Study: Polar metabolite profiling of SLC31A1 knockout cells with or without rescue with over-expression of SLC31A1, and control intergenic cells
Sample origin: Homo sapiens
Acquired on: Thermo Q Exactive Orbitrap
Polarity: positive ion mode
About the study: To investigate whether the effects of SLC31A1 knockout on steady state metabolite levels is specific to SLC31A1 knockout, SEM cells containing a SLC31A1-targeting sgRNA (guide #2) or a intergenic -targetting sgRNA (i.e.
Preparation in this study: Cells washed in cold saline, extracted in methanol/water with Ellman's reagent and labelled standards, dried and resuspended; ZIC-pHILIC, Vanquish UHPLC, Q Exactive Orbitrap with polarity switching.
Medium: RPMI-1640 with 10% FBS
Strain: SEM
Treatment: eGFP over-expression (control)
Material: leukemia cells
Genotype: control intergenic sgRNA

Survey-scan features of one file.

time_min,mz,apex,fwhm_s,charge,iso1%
5.75,86.079,1.6e6,11,-,-
5.75,289.137,6.4e5,17,-,-
5.75,76.076,5.3e5,17,-,-
5.75,132.097,4.1e5,27,-,-
5.78,157.061,2.8e6,30,-,-
5.78,119.081,2.0e6,17,-,-
5.78,172.072,1.9e6,19,-,-
5.78,449.076,1.7e6,10,-,-
5.78,788.617,1.5e6,19,-,-
5.78,304.051,1.3e6,24,-,-
5.78,786.601,8.5e5,36,-,-
5.78,761.589,7.6e5,32,-,-
5.78,154.117,7.4e5,49,-,-
5.78,185.165,4.8e5,38,-,-
5.78,311.118,4.5e5,11,-,-
5.78,214.091,3.8e5,24,-,-
5.80,81.045,2.3e6,30,-,-
5.80,152.034,1.0e6,215,-,-
5.80,97.063,6.3e5,22,-,-
5.83,836.916,1.4e6,17,1,39
5.83,234.077,1.3e6,27,-,-
5.86,760.586,1.6e6,30,-,-
5.86,162.076,1.6e6,27,-,-
5.86,112.051,1.3e6,29,-,-
5.86,134.117,7.2e5,25,-,-
5.88,106.086,9.5e5,24,-,-
5.91,180.077,1.3e6,41,-,-
5.91,237.135,1.2e6,11,-,-
5.91,143.154,7.1e5,75,-,-
5.91,260.125,6.5e5,29,-,-
5.91,174.077,6.5e5,63,-,-
5.91,242.124,5.9e5,21,-,-
5.91,268.130,5.5e5,13,-,-
5.91,131.118,4.7e5,11,-,-
5.91,135.079,4.5e5,44,-,-
5.91,126.055,4.0e5,14,-,-
5.94,102.066,3.0e6,22,-,-
5.94,211.119,2.6e6,21,-,-
5.94,195.088,2.6e6,22,-,-
5.94,168.077,2.6e6,24,-,-
5.94,236.114,2.5e6,21,-,-
5.94,116.082,2.3e6,21,-,-
5.94,158.092,2.3e6,21,-,-
5.94,112.095,2.1e6,40,-,-
5.94,172.108,2.0e6,22,-,-
5.94,196.119,1.9e6,41,-,-
5.94,206.140,1.8e6,27,-,-
5.94,199.119,1.7e6,21,-,-
5.94,180.088,1.7e6,21,-,-
5.94,222.099,1.5e6,21,-,-
5.94,210.135,1.3e6,24,-,-
5.94,146.092,1.3e6,25,-,-
5.94,186.087,1.3e6,17,-,-
5.94,200.103,1.3e6,27,-,-
5.94,182.104,1.2e6,24,-,-
5.94,227.114,1.2e6,21,-,-
5.94,249.146,1.1e6,21,-,-
5.94,198.098,1.0e6,19,-,-
5.94,239.114,9.9e5,24,-,-
5.94,215.104,9.5e5,38,-,-
5.94,130.061,8.7e5,19,-,-
5.94,99.066,8.7e5,21,-,-
5.94,173.103,8.3e5,10,-,-
5.94,85.040,8.3e5,22,-,-
5.94,241.129,8.3e5,21,-,-
5.94,227.103,6.9e5,46,-,-
5.96,218.104,3.3e6,10,-,-
5.96,145.097,3.3e6,22,-,-
5.96,232.119,3.3e6,19,-,-
5.96,182.092,3.3e6,22,-,-
5.96,101.107,3.2e6,25,-,-
5.96,184.108,3.2e6,22,-,-
5.96,183.124,3.1e6,21,-,-
5.96,141.077,3.1e6,21,-,-
5.96,114.066,3.1e6,21,-,-
5.96,234.135,3.0e6,17,-,-
5.96,161.082,3.0e6,21,-,-
5.96,144.113,2.9e6,21,-,-
5.96,108.056,2.8e6,19,-,-
5.96,178.097,2.8e6,8,-,-
5.96,189.113,2.8e6,10,-,-
5.96,153.077,2.8e6,21,-,-
5.96,216.124,2.7e6,10,-,-
5.96,223.119,2.6e6,8,-,-
5.96,259.130,2.6e6,8,-,-
5.96,188.093,2.6e6,40,-,-
5.96,183.088,2.6e6,21,-,-
5.96,134.071,2.4e6,22,-,-
5.96,156.113,2.3e6,22,-,-
5.96,233.114,2.3e6,8,-,-
5.96,247.130,2.3e6,8,-,-
5.96,124.051,2.3e6,16,-,-
5.96,185.103,2.2e6,10,-,-
5.96,180.113,2.2e6,21,-,-
5.96,150.066,2.2e6,21,-,-
5.96,221.103,2.1e6,10,-,-
5.96,219.124,2.1e6,8,-,-
5.96,144.077,2.1e6,21,-,-
5.96,177.077,2.1e6,21,-,-
5.96,222.135,2.1e6,22,-,-
5.96,246.135,2.1e6,8,-,-
5.96,162.103,2.0e6,13,-,-
5.96,224.114,2.0e6,19,-,-
5.96,196.108,2.0e6,19,-,-
5.96,245.114,2.0e6,8,-,-
5.96,250.130,2.0e6,21,-,-
5.96,191.129,2.0e6,8,-,-
5.96,142.061,2.0e6,21,-,-
5.96,95.060,2.0e6,81,-,-
5.96,125.107,1.9e6,27,-,-
5.96,244.119,1.9e6,10,-,-
5.96,135.066,1.9e6,41,-,-
5.96,248.114,1.9e6,8,-,-
5.96,187.098,1.9e6,10,-,-
5.96,229.120,1.9e6,8,-,-
5.96,182.129,1.7e6,10,-,-
5.96,235.130,1.7e6,10,-,-
5.96,231.135,1.7e6,38,-,-
5.96,235.119,1.7e6,8,-,-
5.96,262.130,1.7e6,17,-,-
5.96,271.130,1.7e6,8,-,-
5.96,209.140,1.7e6,10,-,-
5.96,238.130,1.6e6,21,-,-
5.96,121.076,1.6e6,24,-,-
5.96,273.146,1.6e6,8,-,-
5.96,261.146,1.6e6,10,-,-
5.96,217.108,1.5e6,10,-,-
5.96,171.088,1.5e6,21,-,-
5.96,194.092,1.5e6,10,-,-
5.96,123.092,1.5e6,29,-,-
5.96,141.102,1.5e6,24,-,-
5.96,166.109,1.5e6,41,-,-
5.96,84.056,1.5e6,40,-,-
5.96,113.082,1.5e6,21,-,-
5.96,157.108,1.4e6,21,-,-
5.96,230.104,1.4e6,10,-,-
5.96,214.109,1.4e6,8,-,-
5.96,204.088,1.4e6,8,-,-
5.96,225.134,1.4e6,21,-,-
5.96,277.141,1.4e6,8,-,-
5.96,243.135,1.4e6,10,-,-
5.96,207.088,1.4e6,21,-,-
5.96,210.098,1.4e6,21,-,-
5.96,176.082,1.3e6,8,-,-
5.96,203.093,1.3e6,22,-,-
5.96,263.125,1.3e6,10,-,-
5.96,173.082,1.3e6,14,-,-
5.96,226.130,1.3e6,8,-,-
5.96,120.055,1.3e6,19,-,-
5.96,198.124,1.3e6,16,-,-
5.96,219.135,1.3e6,52,-,-
5.96,230.140,1.3e6,21,-,-
5.96,266.125,1.2e6,17,-,-
5.96,100.050,1.2e6,25,-,-
5.96,212.114,1.2e6,21,-,-
5.96,218.140,1.2e6,21,-,-
5.96,241.119,1.2e6,10,-,-
5.96,275.125,1.2e6,10,-,-
5.96,75.055,1.2e6,21,-,-
5.96,152.093,1.2e6,21,-,-
5.96,107.060,1.2e6,41,-,-
5.96,234.098,1.2e6,21,-,-
5.96,221.140,1.2e6,10,-,-
5.96,186.124,1.2e6,19,-,-
5.96,255.135,1.2e6,11,-,-
5.96,248.150,1.2e6,17,-,-
5.96,251.125,1.2e6,22,-,-
5.96,257.114,1.2e6,8,-,-
5.96,258.135,1.1e6,8,-,-
5.96,256.130,1.1e6,16,-,-
5.96,231.124,1.1e6,11,-,-
5.96,181.072,1.1e6,21,-,-
5.96,190.097,1.1e6,10,-,-
5.96,208.108,1.1e6,22,-,-
5.96,139.061,1.1e6,19,-,-
5.96,221.114,1.1e6,25,-,-
5.96,164.118,1.0e6,22,-,-
5.96,233.103,1.0e6,19,-,-
5.96,188.103,1.0e6,17,-,-
5.96,274.141,1.0e6,14,-,-
5.96,201.113,1.0e6,21,-,-
5.96,200.093,1.0e6,13,-,-
5.96,189.077,1.0e6,11,-,-
5.96,254.125,1.0e6,17,-,-
5.96,303.156,9.9e5,21,-,-
5.96,169.072,9.8e5,21,-,-
5.96,212.103,9.7e5,22,-,-
5.96,228.124,9.6e5,21,-,-
5.96,210.124,9.5e5,11,-,-
5.96,298.141,9.5e5,19,-,-
5.96,197.140,9.4e5,25,-,-
5.96,162.066,9.3e5,19,-,-
5.96,260.114,9.2e5,21,-,-
5.96,249.135,9.2e5,19,-,-
5.96,233.151,9.1e5,10,-,-
5.96,302.136,9.0e5,16,-,-
5.96,285.146,8.9e5,21,-,-
5.96,274.130,8.9e5,21,-,-
5.96,245.151,8.8e5,10,-,-
5.96,316.152,8.5e5,11,-,-
5.96,251.114,8.4e5,17,-,-
5.96,291.156,8.4e5,24,-,-
5.96,288.157,8.4e5,16,-,-
5.96,224.150,8.4e5,27,-,-
5.96,300.157,8.2e5,22,-,-
5.96,115.050,8.2e5,25,-,-
5.96,279.157,8.2e5,19,-,-
5.96,270.146,8.1e5,17,-,-
5.96,268.140,8.1e5,17,-,-
5.96,287.161,8.1e5,21,-,-
5.96,96.056,8.1e5,24,-,-
5.96,160.087,8.0e5,19,-,-
5.96,305.136,8.0e5,19,-,-
5.96,260.151,8.0e5,21,-,-
5.96,272.125,7.9e5,22,-,-
5.96,249.109,7.9e5,24,-,-
5.96,167.081,7.9e5,22,-,-
5.96,247.119,7.8e5,13,-,-
5.96,312.157,7.8e5,17,-,-
5.96,143.118,7.8e5,24,-,-
5.96,275.161,7.7e5,19,-,-
5.96,143.093,7.6e5,25,-,-
5.96,283.130,7.6e5,11,-,-
5.96,215.139,7.4e5,70,-,-
5.96,304.151,7.3e5,11,-,-
5.96,257.151,7.3e5,25,-,-
5.96,301.141,7.3e5,24,-,-
5.96,166.061,7.3e5,16,-,-
5.96,192.077,7.3e5,11,-,-
5.96,256.119,7.2e5,16,-,-
5.96,287.125,7.2e5,24,-,-
5.96,223.130,7.1e5,25,-,-
5.96,190.155,7.1e5,19,-,-
5.96,198.135,7.1e5,29,-,-
5.96,146.071,7.1e5,25,-,-
5.96,244.130,7.0e5,25,-,-
5.96,237.109,7.0e5,22,-,-
5.96,328.152,6.8e5,17,-,-
5.96,284.125,6.7e5,30,-,-
5.96,237.146,6.7e5,8,-,-
5.96,293.136,6.7e5,22,-,-
5.96,281.136,6.5e5,14,-,-
5.96,290.136,6.5e5,19,-,-
5.96,278.125,6.4e5,21,-,-
5.96,111.066,6.4e5,48,-,-
5.96,185.140,6.3e5,21,-,-
5.96,239.150,6.1e5,22,-,-
5.96,147.066,6.0e5,17,-,-
5.96,263.161,6.0e5,19,-,-
5.96,184.119,5.6e5,14,-,-
5.96,226.119,5.6e5,21,-,-
5.96,119.060,5.4e5,10,-,-
5.96,242.114,5.4e5,57,-,-
5.96,202.119,5.2e5,11,-,-
5.96,187.144,5.0e5,22,-,-
5.96,330.167,4.9e5,16,-,-
5.99,804.944,4.5e5,32,-,-
6.02,187.071,1.9e6,22,-,-
6.02,118.082,1.8e6,14,-,-
6.02,87.100,1.5e6,38,-,-
6.02,118.080,1.1e6,10,-,-
6.04,118.091,2.2e6,24,-,-
6.04,264.145,1.2e6,16,-,-
6.04,225.098,1.2e6,17,-,-
6.04,174.087,9.8e5,19,-,-
6.04,199.082,8.3e5,19,-,-
6.04,184.072,7.7e5,17,-,-
6.04,215.114,7.7e5,17,-,-
6.04,280.140,7.6e5,21,-,-
6.04,211.083,7.3e5,19,-,-
6.04,276.146,7.1e5,21,-,-
6.04,201.098,6.6e5,16,-,-
6.04,240.146,6.3e5,16,-,-
6.04,238.093,6.2e5,14,-,-
6.04,100.039,6.0e5,30,-,-
6.04,228.109,5.9e5,11,-,-
6.04,118.093,5.8e5,11,-,-
6.04,160.072,5.8e5,16,-,-
6.04,292.140,5.6e5,11,-,-
6.04,159.088,5.5e5,16,-,-
6.04,307.151,5.2e5,14,-,-
6.04,118.120,5.2e5,22,-,-
6.07,231.098,3.1e6,30,1,10
6.07,155.129,2.5e6,32,-,-
6.07,87.055,2.4e6,30,-,-
6.07,194.140,2.2e6,51,-,-
6.07,180.124,1.8e6,54,-,-
6.07,176.139,1.4e6,21,-,-
6.07,196.156,9.7e5,33,-,-
6.07,129.122,8.4e5,33,-,-
6.07,235.166,8.2e5,16,-,-
6.07,70.065,5.9e5,49,-,-
6.07,132.107,5.5e5,13,-,-
6.07,221.151,4.8e5,38,-,-
6.07,132.097,4.3e5,24,-,-
6.09,114.103,3.3e6,29,-,-
6.09,140.118,3.2e6,30,-,-
6.09,152.118,2.5e6,29,-,-
6.09,89.071,2.1e6,24,-,-
6.09,179.129,1.9e6,38,-,-
6.09,102.128,1.9e6,35,-,-
6.09,169.145,1.9e6,14,-,-
6.09,154.134,1.6e6,21,-,-
6.09,100.087,1.6e6,51,-,-
6.09,117.102,1.4e6,22,-,-
6.09,171.124,1.4e6,29,-,-
6.09,157.097,1.2e6,11,-,-
6.09,170.129,1.2e6,21,-,-
6.09,252.109,1.1e6,21,-,-
6.09,181.145,1.1e6,33,-,-
6.09,119.083,9.9e5,22,-,-
6.09,173.140,9.8e5,19,-,-
6.09,289.141,9.8e5,10,-,-
6.09,252.145,9.5e5,22,-,-
6.09,236.150,9.3e5,21,-,-
6.09,103.050,9.2e5,10,-,-
6.09,158.129,9.0e5,27,-,-
6.09,118.092,8.8e5,11,-,-
6.09,98.060,8.6e5,24,-,-
6.09,286.141,8.3e5,10,-,-
6.09,237.098,8.1e5,19,-,-
6.09,204.171,8.1e5,14,-,-
6.09,112.076,8.1e5,10,-,-
6.09,160.108,8.0e5,11,-,-
6.09,136.050,7.9e5,19,-,-
6.09,157.072,7.9e5,49,-,-
6.09,213.134,7.9e5,21,-,-
6.09,240.109,7.8e5,21,-,-
6.09,265.141,7.7e5,10,-,-
6.09,193.145,7.6e5,24,-,-
6.09,141.113,7.4e5,29,-,-
6.09,137.090,7.3e5,25,-,-
6.09,203.129,7.2e5,11,-,-
6.09,210.087,6.8e5,29,-,-
6.09,258.146,6.7e5,54,-,-
6.09,187.119,6.2e5,21,-,-
6.09,216.088,6.2e5,32,-,-
6.09,208.156,6.1e5,49,-,-
6.09,216.098,5.9e5,21,-,-
6.09,220.156,5.9e5,30,-,-
6.09,155.118,5.7e5,21,-,-
6.09,229.166,5.6e5,6,-,-
6.09,247.167,5.6e5,27,-,-
6.09,137.107,5.3e5,35,-,-
6.09,282.146,5.3e5,8,-,-
6.09,132.077,5.2e5,22,-,-
6.09,127.123,5.1e5,14,-,-
6.09,171.160,4.9e5,43,-,-
6.09,179.112,4.3e5,32,-,-
6.12,118.090,1.3e6,22,-,-
6.15,82.065,4.8e5,62,-,-
6.20,90.066,6.5e5,16,-,-
6.23,217.082,7.5e5,38,-,-
6.25,436.143,7.6e5,30,-,-
6.25,408.972,7.2e5,40,-,-
6.28,239.086,1.4e6,16,-,-
6.28,217.104,6.4e5,16,-,-
6.28,146.060,5.0e5,17,-,-
6.28,118.065,4.8e5,17,-,-
6.31,145.072,9.4e5,17,-,-
6.31,183.076,6.7e5,25,-,-
6.31,159.083,4.1e5,10,-,-
6.36,118.122,2.3e6,13,-,-
6.36,282.120,4.8e5,21,-,-
6.39,203.103,1.6e6,25,-,-
6.39,104.053,1.5e6,22,-,-
6.39,155.069,9.1e5,22,-,-
6.39,158.068,8.6e5,24,-,-
6.39,185.064,8.4e5,16,-,-
6.39,144.138,4.7e5,188,-,-
6.39,311.118,4.2e5,19,-,-
6.44,109.063,1.6e6,22,-,-
6.52,130.134,7.5e5,17,-,-
6.52,188.103,7.3e5,24,-,-
6.52,214.118,6.6e5,38,-,-
6.52,147.076,6.6e5,27,-,-
6.52,215.114,5.6e5,24,-,-
6.52,201.098,5.6e5,29,-,-
6.52,156.149,5.5e5,13,-,-
6.52,199.083,5.4e5,25,-,-
6.52,248.151,5.3e5,35,-,-
6.52,211.083,5.2e5,21,-,-
6.52,185.140,5.0e5,16,-,-
6.52,224.103,4.4e5,30,-,-
6.52,278.125,4.3e5,17,-,-
6.52,187.119,3.9e5,37,-,-
6.52,168.088,3.8e5,37,-,-
6.52,131.118,3.7e5,38,-,-
6.55,72.044,1.4e6,29,-,-
6.55,150.112,6.3e5,14,-,-
6.60,186.160,5.6e5,56,-,-
6.60,184.181,4.7e5,163,-,-
6.60,260.151,3.8e5,25,-,-
6.60,135.079,3.8e5,33,-,-
6.62,117.066,3.3e6,8,-,-
6.62,155.081,1.7e6,41,-,-
6.62,169.097,8.1e5,43,-,-
6.62,174.087,7.7e5,8,-,-
6.62,103.050,6.4e5,8,-,-
6.62,262.130,6.3e5,40,-,-
